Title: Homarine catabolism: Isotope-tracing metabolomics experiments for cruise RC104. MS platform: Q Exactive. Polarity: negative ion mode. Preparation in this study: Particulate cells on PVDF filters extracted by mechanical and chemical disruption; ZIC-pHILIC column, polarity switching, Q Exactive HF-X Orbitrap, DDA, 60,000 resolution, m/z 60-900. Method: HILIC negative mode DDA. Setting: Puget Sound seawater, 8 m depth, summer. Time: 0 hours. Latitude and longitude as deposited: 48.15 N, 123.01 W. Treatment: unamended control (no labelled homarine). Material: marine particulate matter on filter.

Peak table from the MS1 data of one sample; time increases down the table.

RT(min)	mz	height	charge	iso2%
7.90	258.0442	1.5e4	-	-
7.91	101.0343	1.7e4	-	-
7.93	141.0002	7.0e4	-	-
7.93	135.0347	1.4e4	-	-
7.93	98.9325	1.2e4	-	-
7.96	159.0665	3.6e4	-	-
7.96	170.9959	2.8e4	-	-
7.96	139.0502	1.6e4	-	-
7.96	157.0104	1.2e4	-	-
8.00	211.9112	3.5e4	-	-
8.00	212.2363	3.0e4	-	-
8.00	188.0920	2.4e4	-	-
8.00	148.0427	1.9e4	-	-
8.02	95.9748	5.6e4	-	-
8.02	139.0154	2.1e4	-	-
8.02	82.0479	1.7e4	-	-
8.04	90.9322	2.4e4	-	-
8.07	76.9867	2.0e4	-	-
8.07	228.9314	1.5e4	-	-
8.09	142.9620	2.7e4	-	-
8.09	164.0343	2.4e4	-	-
8.09	159.8858	1.8e4	-	-
8.09	264.9276	1.4e4	-	-
8.11	141.0002	6.6e4	-	-
8.11	131.0350	4.2e4	-	-
8.11	173.0459	1.3e4	-	-
8.13	61.0360	3.7e4	-	-
8.13	222.9107	1.8e4	-	-
8.13	206.0461	1.6e4	-	-
8.13	115.0500	1.3e4	-	-
8.15	211.2787	5.2e4	-	-
8.15	212.8741	5.0e4	-	-
8.15	121.0282	2.5e4	-	-
8.15	212.0268	1.2e4	-	-
8.17	61.0363	3.5e4	-	-
8.17	172.0619	2.1e4	-	-
8.17	212.3612	1.3e4	-	-
8.17	182.9547	1.3e4	-	-
8.19	133.0315	2.9e4	-	-
8.19	235.9531	2.2e4	-	-
8.19	174.9734	2.1e4	-	-
8.19	212.0254	1.7e4	-	-
8.19	61.0019	1.4e4	-	-
8.19	114.9851	1.1e4	-	-
8.22	141.0002	6.2e4	-	-
8.22	188.9535	2.0e4	-	-
8.26	132.8666	4.8e4	-	-
8.26	262.9035	1.5e4	-	-
8.26	212.3614	1.3e4	-	-
8.29	96.9761	8.3e4	-	-
8.29	115.0024	1.4e4	-	-
8.31	173.0459	2.2e4	-	-
8.31	156.0556	1.4e4	-	-
8.31	136.8619	1.4e4	-	-
8.33	121.0507	7.3e4	-	-
8.33	157.0510	6.6e4	-	-
8.33	116.0242	3.4e4	-	-
8.33	137.0345	3.2e4	-	-
8.33	187.0617	2.4e4	-	-
8.33	165.0772	2.4e4	-	-
8.33	164.0819	2.2e4	-	-
8.33	107.0367	2.1e4	-	-
8.33	94.0285	1.8e4	-	-
8.33	92.0322	1.6e4	-	-
8.33	160.9484	1.5e4	-	-
8.33	161.0452	1.4e4	-	-
8.33	162.0775	1.3e4	-	-
8.33	117.0190	1.2e4	-	-
8.35	322.9180	1.8e4	-	-
8.35	206.9366	1.3e4	-	-
8.35	71.0125	1.3e4	-	-
8.35	138.0297	1.2e4	-	-
8.37	156.9385	1.9e4	-	-
8.37	240.9458	1.5e4	-	-
8.37	61.0196	1.4e4	-	-
8.39	238.9482	3.1e4	-	-
8.39	134.8637	2.6e4	-	-
8.39	280.9053	1.7e4	-	-
8.39	212.1228	1.7e4	-	-
8.39	106.9424	1.5e4	-	-
8.41	215.0092	6.2e4	-	-
8.41	172.9570	5.9e4	-	-
8.41	154.0499	1.7e4	-	-
8.41	161.0460	1.2e4	-	-
8.41	92.9277	1.2e4	-	-
8.43	61.1149	7.3e4	-	-
8.43	211.2790	5.2e4	-	-
8.43	212.0174	4.0e4	-	-
8.43	121.0282	2.9e4	-	-
8.43	268.0708	2.1e4	-	-
8.43	191.9747	1.6e4	-	-
8.43	127.0501	1.6e4	-	-
8.43	99.9243	1.4e4	-	-
8.46	172.9759	5.9e4	-	-
8.46	194.0301	1.4e4	-	-
8.46	192.9717	1.3e4	-	-
8.46	116.8984	1.3e4	-	-
8.48	133.0508	6.2e4	-	-
8.48	162.0663	4.6e4	-	-
8.48	198.9554	2.9e4	-	-
